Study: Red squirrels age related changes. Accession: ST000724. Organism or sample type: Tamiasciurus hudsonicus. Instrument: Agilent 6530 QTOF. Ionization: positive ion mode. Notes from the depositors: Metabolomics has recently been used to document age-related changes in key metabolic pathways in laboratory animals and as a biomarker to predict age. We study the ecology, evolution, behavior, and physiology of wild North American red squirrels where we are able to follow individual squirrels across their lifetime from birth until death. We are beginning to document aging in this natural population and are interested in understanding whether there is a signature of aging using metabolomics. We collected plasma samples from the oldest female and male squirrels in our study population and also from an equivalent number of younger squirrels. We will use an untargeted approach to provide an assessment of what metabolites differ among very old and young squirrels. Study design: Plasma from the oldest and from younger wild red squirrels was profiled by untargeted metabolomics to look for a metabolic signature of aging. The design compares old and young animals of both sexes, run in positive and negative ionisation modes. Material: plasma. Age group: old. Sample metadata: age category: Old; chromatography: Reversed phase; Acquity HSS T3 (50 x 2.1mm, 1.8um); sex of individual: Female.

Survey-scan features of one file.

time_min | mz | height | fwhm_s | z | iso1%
22.78 | 478.342 | 3.8e3 | 3 | - | -
22.79 | 758.461 | 1.3e4 | 4 | 1 | 49
22.79 | 893.556 | 1.1e4 | 5 | - | -
22.79 | 736.466 | 1.0e4 | 7 | 1 | 54
22.79 | 706.458 | 9.9e3 | 7 | 1 | 42
22.79 | 909.563 | 7.8e3 | 5 | - | -
22.79 | 938.564 | 6.8e3 | 16 | 1 | 64
22.79 | 942.555 | 5.4e3 | 21 | 1 | 56
22.79 | 960.561 | 4.7e3 | 14 | - | -
22.79 | 467.312 | 3.1e3 | 3 | - | -
22.79 | 926.544 | 1.8e4 | 15 | 1 | 56
22.79 | 905.560 | 1.2e4 | 18 | - | -
22.79 | 946.563 | 7.4e3 | 9 | 1 | 53
22.79 | 638.410 | 6.5e3 | 5 | - | -
22.79 | 925.559 | 6.1e3 | 12 | - | -
22.79 | 932.569 | 5.6e3 | 20 | 1 | 55
22.80 | 816.551 | 6.8e3 | 3 | - | -
22.80 | 540.399 | 6.6e3 | 3 | - | -
22.80 | 413.322 | 5.8e3 | 4 | - | -
22.80 | 472.761 | 5.3e3 | 15 | - | -
22.80 | 713.454 | 5.2e3 | 12 | - | -
22.80 | 809.546 | 4.8e3 | 3 | - | -
22.80 | 798.495 | 3.6e3 | 8 | - | -
22.80 | 446.755 | 3.0e3 | 5 | - | -
22.80 | 666.629 | 2.8e3 | 3 | - | -
22.81 | 666.458 | 9.8e3 | 3 | - | -
22.81 | 501.375 | 9.1e3 | 3 | 1 | 33
22.81 | 545.402 | 8.9e3 | 3 | - | -
22.81 | 589.429 | 7.9e3 | 3 | - | -
22.81 | 677.467 | 6.4e3 | 2 | - | -
22.81 | 606.406 | 3.6e3 | 4 | - | -
22.81 | 765.513 | 3.1e3 | 3 | - | -
22.81 | 471.756 | 2.9e3 | 18 | 2 | 65
22.82 | 922.565 | 1.3e4 | 15 | 1 | 55
22.82 | 931.567 | 7.4e3 | 17 | - | -
22.82 | 786.499 | 5.9e3 | 6 | 1 | 54
22.82 | 683.457 | 4.7e3 | 2 | - | -
22.82 | 658.425 | 3.6e3 | 3 | - | -
22.82 | 451.753 | 3.3e3 | 10 | - | -
22.82 | 530.360 | 3.2e3 | 5 | - | -
22.82 | 796.497 | 2.9e3 | 4 | - | -
22.83 | 466.330 | 1.6e4 | 2 | 1 | 35
22.83 | 866.558 | 1.6e4 | 11 | 1 | 53
22.83 | 508.376 | 1.4e4 | 3 | 1 | 34
22.83 | 944.554 | 8.2e3 | 15 | 1 | 57
22.83 | 646.413 | 3.6e3 | 8 | - | -
22.83 | 473.760 | 3.4e3 | 7 | - | -
22.83 | 443.265 | 3.0e3 | 2 | - | -
22.83 | 452.758 | 2.9e3 | 12 | - | -
22.84 | 908.569 | 1.9e4 | 16 | - | -
22.84 | 469.331 | 1.5e4 | 3 | 1 | 34
22.84 | 145.955 | 1.3e4 | 7 | - | -
22.84 | 186.981 | 1.2e4 | 6 | - | -
22.84 | 750.483 | 9.0e3 | 6 | 1 | 49
22.84 | 488.312 | 3.8e3 | 2 | - | -
22.84 | 223.169 | 3.4e3 | 3 | - | -
22.84 | 182.970 | 3.3e3 | 4 | - | -
22.84 | 288.671 | 9.4e3 | 5 | 2 | 34
22.84 | 594.406 | 3.4e3 | 2 | - | -
22.84 | 297.657 | 3.0e3 | 4 | - | -
22.84 | 420.741 | 3.0e3 | 2 | - | -
22.85 | 576.403 | 3.4e3 | 2 | - | -
22.85 | 721.481 | 2.9e3 | 9 | - | -
22.85 | 356.697 | 2.8e3 | 4 | - | -
22.86 | 442.750 | 7.3e3 | 11 | - | -
22.86 | 463.757 | 5.2e3 | 13 | - | -
22.86 | 430.766 | 3.8e3 | 6 | - | -
22.86 | 447.345 | 3.2e3 | 4 | - | -
22.86 | 458.758 | 2.9e3 | 7 | - | -
22.87 | 889.564 | 1.7e4 | 17 | - | -
22.87 | 748.461 | 1.2e4 | 4 | 1 | 44
22.87 | 608.427 | 1.0e4 | 3 | 1 | 41
22.87 | 662.437 | 9.5e3 | 4 | 1 | 37
22.87 | 776.514 | 7.2e3 | 4 | 1 | 47
22.87 | 760.490 | 6.5e3 | 4 | 1 | 45
22.87 | 752.472 | 3.6e3 | 7 | 1 | 53
22.87 | 923.697 | 3.1e3 | 23 | - | -
22.87 | 880.026 | 3.1e3 | 9 | 1 | 81
22.87 | 705.471 | 2.8e3 | 5 | - | -
22.88 | 730.464 | 1.8e4 | 3 | 1 | 38
22.88 | 834.550 | 1.6e4 | 4 | 1 | 51
22.88 | 900.568 | 1.4e4 | 16 | - | -
22.88 | 336.221 | 1.3e4 | 3 | - | -
22.88 | 920.561 | 1.0e4 | 20 | 1 | 52
22.88 | 307.265 | 8.5e3 | 3 | - | -
22.88 | 723.454 | 7.9e3 | 4 | - | -
22.88 | 490.330 | 5.9e3 | 3 | - | -
22.88 | 744.476 | 5.8e3 | 7 | 1 | 46
22.88 | 758.488 | 5.0e3 | 5 | - | -
22.88 | 393.219 | 4.9e3 | 4 | - | -
22.88 | 919.556 | 4.8e3 | 19 | - | -
22.88 | 782.493 | 4.2e3 | 5 | 1 | 55
22.88 | 345.211 | 4.2e3 | 3 | - | -
22.88 | 168.614 | 4.1e3 | 3 | - | -
22.88 | 937.566 | 3.6e3 | 5 | - | -
22.88 | 684.442 | 3.5e3 | 7 | - | -
22.88 | 374.724 | 3.2e3 | 4 | - | -
22.88 | 435.258 | 3.1e3 | 8 | - | -
22.88 | 958.571 | 2.7e3 | 3 | - | -
22.89 | 714.444 | 1.8e4 | 4 | 1 | 41
